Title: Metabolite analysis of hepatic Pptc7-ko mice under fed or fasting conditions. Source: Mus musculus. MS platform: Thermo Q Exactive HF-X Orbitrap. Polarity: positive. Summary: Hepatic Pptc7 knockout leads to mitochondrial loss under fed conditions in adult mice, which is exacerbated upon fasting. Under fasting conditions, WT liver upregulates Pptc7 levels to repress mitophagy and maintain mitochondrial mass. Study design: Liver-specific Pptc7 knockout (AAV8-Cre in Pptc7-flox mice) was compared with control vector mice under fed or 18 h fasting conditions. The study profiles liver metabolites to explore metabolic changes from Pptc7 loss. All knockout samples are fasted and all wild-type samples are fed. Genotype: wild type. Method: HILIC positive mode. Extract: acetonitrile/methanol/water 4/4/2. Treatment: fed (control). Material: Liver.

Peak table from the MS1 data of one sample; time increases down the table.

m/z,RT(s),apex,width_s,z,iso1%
128.9535,758,4.8e5,7,-,-
186.0522,759,3.2e5,4,-,-
508.0026,759,2.8e5,33,-,-
664.4562,760,8.5e5,127,-,-
118.1227,761,5.8e5,339,1,10
274.2735,763,6.2e5,164,1,18
721.5058,763,6.0e5,81,1,50
120.9663,763,5.6e5,27,-,-
230.2475,763,3.9e5,224,-,-
241.1291,763,3.8e5,6,1,13
111.0919,765,3.6e5,6,1,8
74.0606,766,7.5e5,41,-,-
138.0579,769,1.0e6,11,-,-
128.9535,769,4.7e5,22,-,-
108.0559,770,3.6e5,17,-,-
164.0080,774,1.6e6,4,1,3
138.0579,774,1.2e6,6,-,-
185.9900,774,6.4e5,5,-,-
205.0347,774,3.3e5,5,-,-
111.0919,777,3.5e5,11,-,-
111.0555,779,8.3e5,125,-,-
106.0865,782,9.7e5,258,-,-
116.1071,782,3.6e5,390,-,-
95.0608,782,5.6e5,31,-,-
112.0871,783,1.8e6,22,-,-
156.0419,785,7.1e5,6,1,5
74.0606,787,7.7e5,18,-,-
100.0873,790,3.5e6,135,-,-
425.0437,792,4.6e5,9,1,14
170.0574,794,8.5e5,7,1,4
74.0606,794,7.4e5,242,-,-
101.0713,798,5.8e5,277,-,-
196.0731,803,3.5e5,7,1,10
110.0715,806,1.4e6,121,-,-
90.0918,810,4.8e5,118,-,-
108.0559,819,5.9e5,119,-,-
210.0886,821,3.7e5,12,1,9
130.1590,822,3.5e5,121,-,-
144.9820,828,9.5e5,411,-,-
146.9801,831,4.3e5,411,-,-
107.9670,833,3.1e5,35,-,-
233.1492,834,2.1e6,5,1,10
194.0574,834,1.1e6,7,1,7
144.1017,834,3.7e5,5,1,8
130.0862,834,2.8e5,12,-,-
113.1075,839,2.9e5,118,1,8
345.0775,841,4.2e5,10,1,14
88.0762,842,3.5e6,382,-,-
246.1556,852,3.0e5,7,1,10
111.0919,857,3.4e5,262,-,-
284.0320,858,1.8e6,6,1,5
222.0288,858,1.1e6,6,1,5
262.0501,858,8.2e5,6,-,-
367.1386,858,7.6e5,6,1,11
362.0091,858,6.8e5,6,1,12
389.1205,858,6.4e5,6,1,11
124.0869,858,6.0e5,186,-,-
86.0969,858,4.1e5,27,-,-
146.0810,858,3.9e5,564,1,7
228.0367,858,2.9e5,7,-,-
102.0916,859,2.4e6,9,1,5
120.1020,859,1.4e6,9,1,5
132.0767,859,3.7e5,243,-,-
250.0931,877,5.2e5,18,-,-
298.0964,877,4.8e5,18,1,11
203.1388,880,5.3e5,10,1,10
375.2231,892,4.3e5,6,1,20
218.1496,904,1.1e6,7,1,10
232.1400,907,3.0e5,7,1,10
242.6416,919,9.5e5,13,2,24
484.2760,920,1.1e6,13,1,25
357.1221,924,1.6e6,16,1,15
177.1231,931,4.5e5,32,1,9
260.1712,948,3.4e5,8,1,11
204.1340,971,5.6e5,9,1,8
189.1343,976,2.0e6,13,1,8
139.0575,984,3.0e5,14,-,-
309.1650,992,5.8e5,14,1,15
139.0575,1000,3.0e5,6,-,-
139.0575,1006,3.1e5,13,-,-
175.1187,1007,8.3e5,10,1,6
104.1073,1009,4.8e5,66,-,-
139.0575,1019,3.0e5,13,-,-
191.1387,1028,3.6e6,9,1,9
139.0575,1032,3.0e5,5,-,-
96.0448,1035,4.0e5,279,1,7
72.0814,1036,3.7e5,303,-,-
129.1022,1039,6.1e5,15,1,8
120.0112,1039,3.4e5,256,-,-
115.0867,1040,2.1e6,12,-,-
99.0920,1040,1.1e6,10,1,6
102.0916,1040,1.3e6,10,1,6
70.0657,1040,1.2e6,12,1,5
100.0760,1040,3.2e5,9,-,-
101.0713,1041,3.5e5,179,-,-
134.1174,1041,3.1e5,152,-,-
139.0575,1065,3.2e5,36,-,-
102.0553,1066,9.0e5,24,-,-
164.0737,1066,1.8e6,19,1,7
113.1075,1084,3.2e5,448,-,-
84.0812,1085,4.8e5,14,1,7
98.0968,1085,2.8e5,12,1,8
130.0862,1086,9.9e5,14,1,7
120.0112,1101,3.2e5,27,-,-
165.0507,1121,1.7e6,334,-,-
206.0771,1121,3.5e5,290,-,-
123.5943,1122,4.0e5,8,-,-
167.0482,1122,2.8e5,310,-,-
205.1543,1136,3.6e5,23,-,-
120.0112,1154,3.6e5,176,-,-
179.1281,1160,5.4e5,27,-,-
72.0814,1162,4.4e5,228,-,-
161.1282,1166,1.4e6,12,1,8
357.2489,1167,6.7e5,27,1,18
144.1017,1170,6.5e5,29,-,-
126.0219,1170,3.0e5,45,-,-
118.0864,1171,1.3e6,145,-,-
216.0351,1178,4.4e5,309,-,-
120.0476,1191,2.5e6,429,-,-
139.0575,1198,3.9e5,163,-,-
175.1439,1204,5.5e5,21,1,8
126.0549,1233,3.1e5,241,-,-
130.0862,1234,2.8e5,39,-,-
352.9084,1236,8.6e5,78,-,-
202.9689,1236,6.8e5,96,-,-
284.9718,1236,5.2e5,78,1,8
123.9407,1241,3.0e5,204,-,-
351.0008,1245,3.4e5,10,1,9
104.1073,1246,1.9e6,10,1,6
140.0679,1246,9.0e5,10,1,7
90.0918,1246,7.6e5,424,-,-
136.0480,1246,7.4e5,10,1,4
156.0419,1246,3.9e5,10,-,-
268.1035,1247,3.2e5,9,1,10
274.9312,1247,9.8e5,62,-,-
430.8857,1247,7.4e5,204,1,26
508.8631,1247,4.1e5,179,1,30
149.0231,1250,2.9e5,149,1,11
301.1405,1252,6.9e5,75,1,17
310.2346,1252,4.3e5,233,1,19
139.0575,1252,3.6e5,4,-,-
74.0970,1254,2.5e6,512,1,5
96.0448,1254,5.0e5,230,-,-
413.2654,1264,3.0e5,12,1,27
212.0195,1264,2.8e5,421,-,-
104.9925,1270,3.3e6,6,-,-
316.3204,1270,5.7e5,13,1,21
173.0782,1270,4.9e5,475,1,12
72.0813,1270,4.4e5,24,-,-
288.2891,1271,1.6e6,15,1,18
302.3047,1271,5.2e5,17,1,23
318.2997,1271,2.8e5,24,-,-
274.2735,1273,1.3e6,20,1,20
256.2994,1274,6.1e5,13,1,25
258.2787,1274,4.4e5,15,1,15
306.3059,1274,3.2e5,10,-,-
313.2842,1274,2.9e5,19,1,20
332.3304,1274,1.8e6,15,1,25
124.0869,1274,4.9e5,23,-,-
97.0764,1274,2.9e5,27,-,-
230.2475,1275,9.6e5,20,-,-
244.2631,1275,6.3e5,15,1,18
128.9534,1275,4.0e5,38,-,-
101.0712,1277,3.0e5,10,-,-
680.4791,1278,3.7e6,15,1,44
721.5056,1278,1.6e6,16,1,52
726.4609,1278,1.2e6,13,1,52
701.4084,1278,1.1e6,16,1,44
750.5210,1278,6.4e5,15,1,47
607.3901,1278,4.3e5,14,1,50
512.5031,1281,3.9e5,20,1,36
120.0808,1283,5.1e5,93,1,10
540.5342,1293,3.8e5,23,-,-
130.1589,1297,7.4e5,50,-,-
124.0869,1315,6.8e5,40,-,-
123.9407,1317,5.4e5,14,-,-
140.0679,1317,5.0e5,17,-,-
332.3304,1318,1.8e6,17,1,27
351.0007,1318,7.0e5,19,-,-
256.2993,1318,6.8e5,18,-,-
421.3163,1318,5.4e5,2,-,-
473.2639,1318,3.0e5,19,-,-
306.3059,1318,2.9e5,15,-,-
393.2850,1319,2.3e6,6,1,22
399.2442,1319,4.5e5,62,1,14
268.9979,1320,3.6e6,21,1,6
305.3026,1320,2.9e6,17,-,-
104.1073,1320,2.9e6,9,1,6
681.4824,1320,1.9e6,67,1,24
284.9718,1320,1.5e6,19,1,8
666.4622,1320,6.1e5,66,-,-
433.0038,1320,3.9e5,15,-,-
767.4369,1320,3.4e5,24,1,57
758.5677,1320,3.2e5,14,1,43
228.0215,1320,3.0e5,16,-,-
136.0480,1321,9.9e5,74,1,6
124.0869,1321,7.3e5,8,-,-
460.2685,1322,9.3e5,20,1,33
708.5103,1323,1.8e6,29,1,48
104.1073,1324,2.8e6,43,-,-
202.9689,1324,1.5e6,21,-,-
218.9428,1324,4.9e5,17,-,-
300.9458,1324,3.8e5,16,-,-
279.0928,1324,3.6e5,68,-,-
366.9747,1325,4.1e5,15,-,-
454.1700,1325,3.0e5,65,-,-
607.3901,1326,7.6e5,66,1,47
271.9723,1326,4.1e5,24,-,-
287.9462,1326,3.3e5,20,-,-
701.4083,1327,2.7e6,58,-,-
453.1666,1327,1.0e6,65,-,-
512.5031,1327,3.9e5,64,-,-
189.9695,1330,5.4e5,62,-,-
80.0500,1330,4.4e5,81,-,-
169.9855,1330,2.8e5,32,-,-
415.2105,1332,2.6e6,64,-,-
398.2407,1332,1.9e6,56,-,-
702.4117,1332,1.3e6,58,1,34
414.2145,1332,5.4e5,64,-,-
727.4643,1332,6.2e5,48,-,-
216.0661,1334,5.7e5,31,-,-
212.0947,1334,4.9e5,56,-,-
142.1225,1334,3.1e5,39,-,-
118.0863,1334,9.6e5,66,-,-
432.2373,1336,8.7e5,63,-,-
289.2561,1336,5.6e5,56,-,-
124.0869,1338,9.5e5,13,-,-
128.1069,1338,3.5e5,45,-,-
126.0219,1342,9.3e5,39,-,-
416.2139,1344,7.1e5,65,-,-
147.0762,1344,6.3e5,53,-,-
268.1035,1344,3.6e5,48,-,-
137.0650,1344,3.7e5,53,-,-
139.1309,1345,3.1e5,58,-,-
288.2527,1346,3.2e6,56,-,-
119.0856,1346,4.7e5,63,-,-
143.0813,1346,4.3e5,67,-,-
132.1018,1346,3.1e5,57,-,-
750.5212,1347,4.0e5,51,-,-
90.0918,1350,6.9e5,58,-,-
86.0969,1350,1.3e6,64,-,-
130.1589,1351,5.0e5,65,-,-
207.1237,1351,4.3e5,58,-,-
122.0964,1355,6.8e5,54,-,-
111.0918,1356,8.2e5,119,-,-
230.1396,1356,5.0e5,58,-,-
158.0962,1358,3.3e5,51,-,-
437.1927,1358,1.7e6,66,1,26
726.4609,1358,1.1e6,66,-,-
776.5111,1358,1.1e6,42,1,48
798.5068,1358,7.5e5,49,1,56
194.0843,1358,6.3e5,71,-,-
694.4947,1358,5.2e5,42,-,-
526.4306,1358,4.2e5,61,1,31
272.2578,1358,3.6e5,57,-,-
179.1176,1358,3.1e5,44,-,-
570.4568,1358,3.0e5,62,1,42
106.0459,1359,8.9e5,14,-,-
482.4044,1359,4.4e5,64,-,-
195.1224,1359,2.9e5,65,-,-
90.0554,1363,4.6e5,58,-,-
438.3781,1364,3.5e5,65,-,-
277.9215,1370,1.5e6,15,-,-
138.1275,1370,2.8e6,59,-,-
123.9407,1370,2.7e6,53,-,-
721.5055,1370,1.9e6,65,1,54
208.9180,1370,1.1e6,57,-,-
181.0281,1370,9.1e5,38,-,-
270.2422,1370,6.4e5,49,-,-
165.0507,1370,5.9e5,19,1,12
463.8504,1370,4.5e5,16,-,-
394.8468,1370,3.7e5,53,-,-
222.0546,1370,2.8e5,27,-,-
192.9441,1371,1.6e6,17,-,-
362.8988,1371,1.1e6,13,-,-
233.9705,1371,6.2e5,27,-,-
309.8692,1371,4.8e5,54,-,-
447.8764,1371,4.6e5,13,-,-
144.9819,1374,3.0e6,51,-,-
378.8727,1375,7.4e5,17,-,-
199.9987,1376,1.1e6,13,-,-
200.9963,1376,2.8e5,14,-,-
190.0196,1377,5.9e5,57,-,-
139.9145,1377,1.8e6,52,-,-
136.9400,1377,8.9e5,35,-,-
164.9671,1377,5.7e5,53,-,-
284.9718,1377,3.0e5,13,-,-
141.9126,1377,3.0e5,52,-,-
218.9428,1377,2.9e5,14,-,-
146.9801,1378,1.4e6,49,1,5
120.9663,1378,1.3e6,64,-,-
205.9435,1378,4.7e5,54,-,-
224.8918,1378,4.6e5,53,-,-
199.0009,1379,6.5e5,21,-,-
112.0870,1380,1.8e6,6,-,-
115.0867,1380,1.0e6,3,-,-
76.0398,1380,8.7e5,3,-,-
165.1132,1380,8.0e5,59,-,-
87.0557,1380,6.0e5,18,-,-
128.0817,1380,4.0e5,4,-,-
109.0761,1381,1.5e6,2,-,-
84.0642,1381,1.4e6,9,-,-
117.0659,1381,2.9e5,9,-,-
166.0972,1382,2.4e6,8,-,-
200.0926,1382,1.3e6,11,1,14
152.0816,1382,1.3e6,7,-,-
197.1030,1382,1.2e6,5,1,8
175.0975,1382,1.1e6,12,-,-
154.0972,1382,8.5e5,16,-,-
139.0975,1382,6.6e5,9,-,-
127.0865,1382,6.1e5,9,-,-
177.1131,1382,5.0e5,7,-,-
97.0525,1382,4.8e5,2,-,-
98.1344,1382,4.8e5,3,-,-
239.1133,1382,3.9e5,9,-,-
178.0846,1382,3.5e5,8,-,-
192.1002,1382,3.0e5,4,-,-
112.0632,1382,2.8e6,9,-,-
153.0894,1382,2.7e6,6,1,8
148.0866,1382,2.5e6,11,-,-
105.0449,1382,1.7e6,3,-,-
109.0762,1382,1.6e6,7,1,8
141.0656,1382,8.3e5,7,-,-
220.1189,1382,8.1e5,10,-,-
194.1159,1382,7.2e5,4,-,-
177.0767,1382,3.6e5,11,-,-
123.0553,1383,3.5e6,10,-,-
96.0560,1383,3.3e6,8,1,4
133.0632,1383,8.8e5,3,-,-
116.0707,1383,3.2e5,71,-,-
137.0819,1383,3.5e6,8,-,-
97.0764,1383,3.3e6,6,-,-
121.0635,1383,3.3e6,12,1,7
97.0638,1383,2.2e6,21,-,-
138.0659,1383,1.7e6,28,1,8
71.0609,1383,1.5e6,8,-,-
72.0449,1383,1.1e6,9,-,-
162.0897,1383,9.1e5,25,-,-
160.0741,1383,8.4e5,8,-,-
159.0663,1383,7.5e5,13,1,14
141.0848,1383,6.6e5,23,-,-
82.0422,1383,6.1e5,4,-,-
211.1185,1383,2.9e5,9,-,-
100.0633,1384,2.6e6,5,1,5
82.0530,1384,1.3e6,3,-,-
106.0526,1384,2.8e5,4,-,-
108.0684,1385,3.1e6,14,-,-
74.0606,1385,2.0e6,13,-,-
129.0659,1385,9.4e5,21,-,-
80.0500,1385,9.3e5,14,-,-
79.0421,1385,8.7e5,12,-,-
262.1293,1385,5.3e5,18,-,-
191.0923,1385,5.0e5,13,-,-
97.0526,1385,4.9e5,4,-,-
173.0818,1385,4.4e5,13,-,-
139.0864,1385,3.7e5,8,-,-
146.0809,1385,3.4e5,7,-,-
125.0820,1385,3.5e6,9,1,5
174.0897,1385,1.7e6,14,1,11
189.1131,1385,1.1e6,11,1,12
108.0639,1385,9.5e5,4,-,-
196.1189,1385,5.1e5,11,-,-
124.0631,1385,4.5e5,11,-,-
145.0493,1385,4.3e5,13,-,-
165.0896,1385,3.4e5,12,-,-
166.0847,1385,3.2e5,13,-,-
188.0927,1385,3.0e5,14,-,-
243.1348,1386,1.2e6,15,-,-
144.0654,1386,1.1e6,20,-,-
279.1585,1386,9.3e5,24,-,-
183.0873,1386,6.0e5,14,-,-
82.0422,1386,5.9e5,3,-,-
268.1034,1386,4.7e5,14,-,-
125.0709,1387,3.7e6,4,-,-
97.0764,1387,2.1e6,3,-,-
110.0715,1387,1.9e6,17,-,-
133.0632,1387,1.5e6,14,-,-
111.0554,1387,6.4e5,38,-,-
100.0633,1388,2.4e6,4,-,-
69.0453,1388,5.7e5,17,-,-
82.0422,1389,6.3e5,9,-,-
102.0552,1389,5.9e5,20,-,-
190.1084,1390,1.0e6,21,1,17
109.0763,1390,9.3e5,4,-,-
113.0346,1390,4.2e5,18,-,-
139.0499,1390,3.5e5,13,-,-
106.0528,1390,3.2e5,9,-,-
82.0486,1390,3.6e6,9,-,-
138.1023,1390,1.9e6,18,-,-
97.0764,1390,1.8e6,3,-,-
147.0661,1390,3.8e5,6,-,-
154.0608,1390,2.9e5,15,-,-
126.0868,1391,3.3e5,4,-,-
130.0497,1392,2.1e6,49,-,-
151.0976,1392,1.2e6,23,-,-
147.0789,1392,3.3e6,14,1,9
112.0507,1392,3.1e6,16,-,-
124.1766,1392,2.7e6,5,1,8
99.0793,1392,1.5e6,5,-,-
81.0926,1392,4.9e5,6,-,-
